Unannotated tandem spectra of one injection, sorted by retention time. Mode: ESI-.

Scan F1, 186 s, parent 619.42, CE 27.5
**vs, above 60% of base peak** 575.35
**s, 25-60%** 576.36
**m, 5-25%** 208.22 211.10 226.22 264.24 357.20 397.31 409.36 448.31 454.29 470.16 504.31 505.27 506.15 601.32
**w, below 5%** 209.03 265.08 301.17 335.19 340.24 358.22 365.47 410.62 415.15 449.51 527.23 528.48 557.08 574.04 584.26 585.43 596.10 600.01 602.38 604.59

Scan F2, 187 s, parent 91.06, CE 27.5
**vs, above 60% of base peak** 90.95
**m, 5-25%** 70.98
**w, below 5%** 58.98 88.93

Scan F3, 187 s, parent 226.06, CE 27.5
**vs, above 60% of base peak** 180.96
**s, 25-60%** 181.92
**w, below 5%** 83.05 125.05 183.02 198.19 207.17

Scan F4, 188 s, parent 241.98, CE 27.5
**vs, above 60% of base peak** 225.08

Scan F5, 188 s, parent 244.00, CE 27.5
**vs, above 60% of base peak** 226.88
**m, 5-25%** 226.21

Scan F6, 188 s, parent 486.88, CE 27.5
**vs, above 60% of base peak** 241.99 243.95
**m, 5-25%** 224.97 226.93 243.09

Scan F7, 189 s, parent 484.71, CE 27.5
**vs, above 60% of base peak** 242.06
**w, below 5%** 224.91

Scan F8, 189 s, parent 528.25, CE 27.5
**vs, above 60% of base peak** 366.19
**s, 25-60%** 334.20
**m, 5-25%** 300.12 367.18 508.97
**w, below 5%** 244.00 258.06 275.01 301.23 302.25 335.20 348.22 358.36 390.11 391.17 453.27 493.32 496.33 510.09

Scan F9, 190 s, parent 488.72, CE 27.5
**vs, above 60% of base peak** 243.92
**s, 25-60%** 408.16
**m, 5-25%** 226.90 241.92 243.09 244.92 409.24
**w, below 5%** 224.89 225.90 368.08 470.23

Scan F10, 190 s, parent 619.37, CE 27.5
**vs, above 60% of base peak** 575.39
**s, 25-60%** 226.16 576.35
**m, 5-25%** 208.06 211.03 365.30 375.12 409.30 504.29
**w, below 5%** 182.99 209.17 212.20 243.99 255.25 264.10 308.35 310.17 337.36 341.82 351.18 363.83 366.36 376.28 377.23 408.43 410.17 456.28 474.70 500.60 557.35 584.39 586.87 600.48 601.23 602.59 604.82

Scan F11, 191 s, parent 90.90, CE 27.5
**vs, above 60% of base peak** 90.91
**m, 5-25%** 58.99 70.98
**w, below 5%** 89.09

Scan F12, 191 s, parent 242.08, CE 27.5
**vs, above 60% of base peak** 224.97
**m, 5-25%** 225.96
**w, below 5%** 71.93 197.04 198.12 223.11

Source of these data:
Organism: Rattus norvegicus
Mass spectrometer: Thermo Q Exactive Orbitrap
Method: negative mode, reversed phase C18-PFP
Material: brain tissue
Sample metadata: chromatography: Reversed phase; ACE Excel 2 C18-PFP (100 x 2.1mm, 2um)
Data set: Cocaine administration and withdrawal
Accession: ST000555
